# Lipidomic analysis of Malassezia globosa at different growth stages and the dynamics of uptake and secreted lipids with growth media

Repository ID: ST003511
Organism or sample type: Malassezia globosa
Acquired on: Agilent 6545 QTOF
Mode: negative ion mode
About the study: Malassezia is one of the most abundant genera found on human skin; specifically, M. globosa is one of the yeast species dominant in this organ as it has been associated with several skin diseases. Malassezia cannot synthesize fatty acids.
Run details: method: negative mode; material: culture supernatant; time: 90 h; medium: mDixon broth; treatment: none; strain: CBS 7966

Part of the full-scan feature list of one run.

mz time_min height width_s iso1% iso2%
133.010 24.27 2.6e3 2 - -
501.362 24.28 4.0e3 12 40 -
657.395 24.28 1.8e4 26 - -
413.309 24.29 2.9e3 12 - -
485.317 24.29 2.6e3 10 - -
293.178 24.30 4.9e3 44 - -
461.312 24.30 3.5e3 13 - -
459.315 24.31 7.6e3 12 - -
489.315 24.32 3.3e3 12 31 -
415.309 24.32 3.1e3 5 - -
447.315 24.34 2.5e3 23 - -
460.317 24.34 3.5e3 12 - -
115.921 24.35 3.7e3 9 - -
487.363 24.35 2.5e3 12 - -
415.316 24.36 2.5e3 4 - -
1972.471 24.37 1.7e4 4 140 -
1971.468 24.38 8.8e3 4 - -
1979.465 24.38 3.5e3 4 - -
204.000 24.40 4.0e3 42 - -
1175.779 24.40 3.6e3 6 73 36
304.051 24.41 5.0e3 4 - -
318.104 24.41 4.4e3 3 - -
191.000 24.42 5.9e3 5 - -
319.101 24.42 3.1e3 4 - -
219.049 24.42 1.6e4 5 - -
529.465 24.42 3.1e3 7 - -
761.600 24.44 9.8e3 42 67 -
566.382 24.44 3.3e3 38 - -
565.380 24.46 6.7e3 38 - -
763.601 24.47 3.4e3 38 46 20
134.894 24.49 2.7e3 4 - -
509.318 24.49 2.6e3 20 - -
486.314 24.50 1.0e4 7 - -
415.315 24.50 2.5e3 3 - -
487.311 24.51 2.3e4 7 29 -
371.067 24.51 6.0e3 5 - -
415.308 24.51 3.0e3 5 - -
472.316 24.52 2.8e3 8 - -
501.363 24.53 3.2e3 7 - -
145.049 24.55 6.3e3 12 - -
218.053 24.57 9.0e3 6 - -
289.058 24.57 2.9e3 4 - -
265.052 24.57 2.6e3 11 - -
291.051 24.57 1.4e4 4 10 -
130.996 24.57 1.4e4 128 - -
204.997 24.57 9.2e3 13 - -
130.000 24.57 7.6e3 72 - -
115.001 24.57 3.8e3 4 - -
318.103 24.57 2.8e3 4 - -
277.054 24.57 2.7e3 3 - -
729.618 24.58 4.3e3 55 - -
304.052 24.58 3.9e3 6 - -
319.100 24.58 2.7e3 5 - -
217.053 24.58 2.6e3 4 - -
223.029 24.60 1.4e4 30 25 -
165.041 24.61 1.1e4 28 - -
297.048 24.61 8.4e3 20 30 -
149.009 24.61 3.5e3 10 - -
239.060 24.62 1.3e4 24 - -
453.290 24.63 4.5e3 43 - -
487.310 24.63 1.3e4 5 36 14
459.315 24.63 5.8e3 4 - -
501.363 24.65 2.5e3 4 - -
451.293 24.66 9.8e3 43 35 -
240.061 24.66 3.4e3 25 - -
314.080 24.66 2.6e3 18 - -
104.997 24.67 2.9e3 3 - -
144.052 24.68 3.2e3 4 - -
318.103 24.68 2.7e3 3 - -
290.055 24.69 1.0e4 5 - -
305.048 24.69 4.1e3 6 - -
313.079 24.71 8.5e3 25 - -
487.310 24.74 9.9e3 3 33 13
730.620 24.74 2.5e3 23 - -
745.612 24.75 6.8e3 59 - -
130.017 24.78 3.7e3 40 - -
104.021 24.87 2.8e3 3 - -
132.923 24.88 2.6e3 11 - -
746.615 24.90 3.7e3 57 - -
1034.990 24.93 2.6e4 123 - -
158.012 24.94 4.1e3 41 - -
113.003 25.01 2.6e3 3 - -
277.055 25.04 3.9e3 26 - -
205.053 25.06 1.2e4 102 - -
105.017 25.10 4.2e3 36 - -
103.057 25.15 2.6e3 2 - -
204.056 25.21 3.6e3 30 - -
1035.992 25.75 5.3e3 99 - -
1033.988 25.99 1.2e5 123 - -
112.986 26.54 1.2e4 128 - -
248.961 26.59 2.8e3 40 - -
132.868 26.78 2.7e3 11 - -
445.318 26.81 3.7e3 18 - -
459.315 26.81 4.4e3 7 - -
458.318 26.82 2.7e3 6 - -
473.313 26.90 4.5e3 24 - -
325.185 26.92 3.2e3 25 - -
311.170 26.92 2.8e3 22 - -
755.625 26.97 2.7e3 12 - -
487.311 26.97 7.3e4 18 29 -
